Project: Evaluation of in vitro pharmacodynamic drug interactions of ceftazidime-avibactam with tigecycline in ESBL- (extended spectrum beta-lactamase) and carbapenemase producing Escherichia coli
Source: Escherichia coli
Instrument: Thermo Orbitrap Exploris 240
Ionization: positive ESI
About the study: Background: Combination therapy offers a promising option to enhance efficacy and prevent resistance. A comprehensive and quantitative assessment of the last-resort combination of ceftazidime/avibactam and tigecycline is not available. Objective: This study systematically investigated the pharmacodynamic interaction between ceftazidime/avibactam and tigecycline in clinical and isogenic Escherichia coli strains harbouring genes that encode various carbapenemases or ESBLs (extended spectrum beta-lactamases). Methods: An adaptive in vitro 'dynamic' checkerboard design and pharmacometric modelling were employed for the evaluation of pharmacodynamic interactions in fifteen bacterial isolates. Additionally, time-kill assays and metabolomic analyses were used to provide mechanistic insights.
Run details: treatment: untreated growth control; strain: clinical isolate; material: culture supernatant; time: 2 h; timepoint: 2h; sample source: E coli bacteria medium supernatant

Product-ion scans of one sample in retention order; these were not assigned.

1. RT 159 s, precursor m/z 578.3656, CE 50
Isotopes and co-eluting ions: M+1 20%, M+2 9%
86.096 <1000>
113.900 <659>
203.901 <653>
215.211 <778>
398.767 <714>

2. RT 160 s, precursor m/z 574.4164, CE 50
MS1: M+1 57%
72.081 <555>
86.097 <923>
114.439 <335>
187.576 <330>
199.184 <292>
228.400 <451>
228.426 <1000>

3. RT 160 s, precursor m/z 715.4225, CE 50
84.044 <35>
86.096 <1000>
122.879 <30>
130.051 <34>
148.060 <41>
245.186 <83>
247.128 <38>
324.162 <29>
532.990 <26>

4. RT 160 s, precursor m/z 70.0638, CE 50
43.054 <8>
68.049 <8>
70.065 <1000>

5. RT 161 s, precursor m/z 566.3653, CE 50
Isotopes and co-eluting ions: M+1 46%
60.821 <163>
228.407 <1000>
234.040 <172>

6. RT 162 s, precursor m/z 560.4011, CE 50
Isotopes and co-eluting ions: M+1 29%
62.032 <276>
70.065 <1000>
72.081 <710>
86.096 <266>

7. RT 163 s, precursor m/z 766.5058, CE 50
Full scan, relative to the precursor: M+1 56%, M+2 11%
83.021 <451>
107.910 <475>
144.144 <474>
229.154 <1000>
326.210 <849>
331.912 <454>
490.047 <422>
534.970 <577>

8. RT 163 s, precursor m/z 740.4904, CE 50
94.898 <247>
169.134 <1000>
180.184 <269>
197.129 <636>
625.386 <274>

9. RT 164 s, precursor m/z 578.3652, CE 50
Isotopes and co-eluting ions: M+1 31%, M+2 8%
70.065 <629>
80.698 <277>
86.096 <684>
119.692 <263>
228.401 <615>
228.432 <1000>
306.521 <331>
572.456 <272>

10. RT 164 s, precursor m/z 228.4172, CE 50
70.065 <1000>
72.081 <23>
86.096 <34>
116.071 <24>

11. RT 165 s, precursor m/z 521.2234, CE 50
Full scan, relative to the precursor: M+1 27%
69.834 <77>
70.065 <90>
70.802 <84>
114.964 <67>
151.884 <61>
164.640 <78>
172.273 <70>
228.424 <1000>

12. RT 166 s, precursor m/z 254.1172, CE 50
70.065 <59>
110.072 <36>
111.075 <41>
125.072 <18>
167.072 <20>
195.112 <25>
195.882 <20>
208.112 <36>
209.125 <23>
210.128 <61>
226.122 <37>
254.118 <1000>

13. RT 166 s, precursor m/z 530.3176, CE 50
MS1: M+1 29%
70.065 <1000>
72.081 <818>
86.096 <622>
292.128 <382>

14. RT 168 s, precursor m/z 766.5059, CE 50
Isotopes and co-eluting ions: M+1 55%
183.150 <1000>
535.124 <899>
668.774 <958>
710.129 <998>

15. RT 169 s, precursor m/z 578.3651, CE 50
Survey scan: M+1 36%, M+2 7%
70.065 <369>
86.097 <1000>
126.030 <316>
229.200 <315>
251.150 <445>
272.227 <329>
532.546 <289>

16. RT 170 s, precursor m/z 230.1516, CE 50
70.065 <1000>
71.068 <522>
72.081 <32>
86.096 <41>

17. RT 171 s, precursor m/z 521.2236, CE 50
70.065 <1000>
288.855 <685>
363.978 <875>
518.795 <715>

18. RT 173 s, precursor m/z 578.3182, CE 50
70.065 <896>
86.096 <1000>
244.922 <517>
293.209 <508>

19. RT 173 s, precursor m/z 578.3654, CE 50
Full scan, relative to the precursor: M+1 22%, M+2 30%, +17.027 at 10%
70.065 <1000>
73.936 <306>
86.096 <756>
146.836 <352>
262.724 <329>
279.938 <331>
306.797 <327>

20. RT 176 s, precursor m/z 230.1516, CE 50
70.065 <1000>
71.068 <498>
72.081 <26>
86.096 <49>

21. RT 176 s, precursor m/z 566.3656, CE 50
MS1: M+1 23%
70.065 <218>
135.810 <141>
221.615 <136>
228.412 <1000>
270.400 <143>
307.279 <150>
318.563 <163>

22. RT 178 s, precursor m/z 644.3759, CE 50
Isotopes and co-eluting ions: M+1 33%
70.065 <1000>
73.902 <445>
93.963 <311>
110.071 <487>
190.184 <319>
251.151 <909>
414.835 <417>
609.126 <323>
624.572 <327>

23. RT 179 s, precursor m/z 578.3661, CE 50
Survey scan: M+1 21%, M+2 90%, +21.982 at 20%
70.065 <1000>
229.155 <309>
356.910 <205>
537.584 <199>
560.701 <217>

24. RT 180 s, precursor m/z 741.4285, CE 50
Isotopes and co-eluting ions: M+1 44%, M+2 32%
86.299 <237>
94.597 <313>
110.071 <518>
228.404 <1000>
228.435 <557>
229.153 <442>
251.152 <677>

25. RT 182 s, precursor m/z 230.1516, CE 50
70.065 <1000>
71.068 <528>
72.081 <29>
86.096 <36>

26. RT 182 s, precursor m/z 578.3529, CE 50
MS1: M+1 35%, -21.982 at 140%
70.065 <1000>
88.105 <191>
95.110 <196>
158.951 <185>
357.173 <199>

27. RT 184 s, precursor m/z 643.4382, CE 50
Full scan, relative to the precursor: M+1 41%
93.880 <896>
123.096 <976>
164.952 <954>
216.083 <896>
251.150 <1000>

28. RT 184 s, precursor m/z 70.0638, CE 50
43.054 <11>
68.049 <7>
70.065 <1000>

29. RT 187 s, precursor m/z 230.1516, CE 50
70.065 <1000>
71.068 <500>
72.081 <22>
86.096 <42>

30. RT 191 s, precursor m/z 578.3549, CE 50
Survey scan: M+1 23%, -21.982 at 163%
70.065 <1000>
94.865 <255>
97.004 <294>
407.007 <271>

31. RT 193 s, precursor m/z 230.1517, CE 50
70.065 <1000>
71.068 <522>
72.081 <23>
86.096 <45>

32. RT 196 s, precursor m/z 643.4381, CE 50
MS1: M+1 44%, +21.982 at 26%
70.065 <1000>
72.081 <717>
86.097 <572>
90.946 <318>
116.071 <433>
599.375 <286>

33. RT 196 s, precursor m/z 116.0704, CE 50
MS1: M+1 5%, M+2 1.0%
70.065 <1000>
116.071 <201>

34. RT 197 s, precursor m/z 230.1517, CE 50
70.065 <1000>
71.068 <526>
72.081 <28>
86.096 <44>

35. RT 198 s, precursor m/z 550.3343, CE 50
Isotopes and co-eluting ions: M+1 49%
59.275 <134>
71.072 <130>
94.693 <158>
95.361 <138>
118.374 <156>
228.366 <171>
228.414 <1000>
228.462 <187>
533.788 <139>

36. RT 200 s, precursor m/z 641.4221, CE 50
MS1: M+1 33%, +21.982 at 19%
70.065 <1000>
72.081 <326>
83.045 <159>
528.244 <504>

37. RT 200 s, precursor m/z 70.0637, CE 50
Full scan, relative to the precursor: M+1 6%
43.054 <12>
68.049 <9>
70.065 <1000>

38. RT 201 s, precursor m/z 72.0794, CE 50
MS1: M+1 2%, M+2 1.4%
55.054 <863>
57.057 <115>
72.081 <1000>

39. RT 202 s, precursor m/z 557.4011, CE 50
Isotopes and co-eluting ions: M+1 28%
70.065 <1000>
72.081 <495>
86.097 <936>
134.963 <304>
225.159 <444>
242.187 <642>
251.918 <287>

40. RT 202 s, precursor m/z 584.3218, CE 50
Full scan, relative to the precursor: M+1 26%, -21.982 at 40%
71.569 <162>
91.773 <121>
133.607 <120>
228.414 <1000>
228.458 <181>
241.693 <135>
249.210 <123>

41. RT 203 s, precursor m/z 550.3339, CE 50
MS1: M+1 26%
59.539 <359>
71.158 <322>
77.612 <354>
111.927 <375>
128.407 <353>
228.425 <1000>

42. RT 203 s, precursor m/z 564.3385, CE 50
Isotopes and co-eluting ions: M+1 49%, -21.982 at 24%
70.065 <484>
107.161 <150>
132.713 <137>
139.456 <129>
158.197 <121>
228.368 <136>
228.415 <1000>
228.460 <229>
228.514 <128>
450.181 <137>

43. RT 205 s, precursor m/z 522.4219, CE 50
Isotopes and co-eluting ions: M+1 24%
60.081 <51>
104.107 <1000>

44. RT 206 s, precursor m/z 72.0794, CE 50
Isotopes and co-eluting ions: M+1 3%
55.054 <1000>
57.057 <145>
72.081 <913>

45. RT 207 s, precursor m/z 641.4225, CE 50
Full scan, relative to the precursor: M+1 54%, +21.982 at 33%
70.065 <723>
86.096 <217>
136.538 <188>
183.149 <308>
228.339 <219>
228.402 <1000>
228.450 <681>
228.501 <185>
288.453 <227>

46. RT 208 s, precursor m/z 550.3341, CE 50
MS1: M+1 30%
65.886 <737>
70.065 <1000>
112.944 <752>
399.406 <892>
428.021 <741>
509.462 <883>

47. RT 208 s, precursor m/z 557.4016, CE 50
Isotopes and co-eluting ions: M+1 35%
70.065 <690>
72.081 <502>
84.081 <480>
86.096 <697>
109.902 <306>
171.149 <578>
171.170 <340>
225.160 <845>
242.186 <1000>
327.764 <309>

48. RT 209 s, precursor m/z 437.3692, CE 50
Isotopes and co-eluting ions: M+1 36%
73.935 <149>
84.380 <134>
87.477 <152>
96.607 <149>
104.107 <969>
104.115 <176>
140.346 <146>
140.519 <176>
228.424 <1000>

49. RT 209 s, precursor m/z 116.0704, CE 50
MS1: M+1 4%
70.065 <1000>
116.071 <211>

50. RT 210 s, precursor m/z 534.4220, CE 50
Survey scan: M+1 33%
104.107 <1000>
139.983 <50>
214.995 <45>
296.852 <63>
400.926 <49>

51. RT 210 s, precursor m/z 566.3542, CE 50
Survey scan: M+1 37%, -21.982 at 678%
104.108 <1000>
112.894 <838>
120.873 <764>
366.392 <906>
424.176 <885>
509.552 <873>
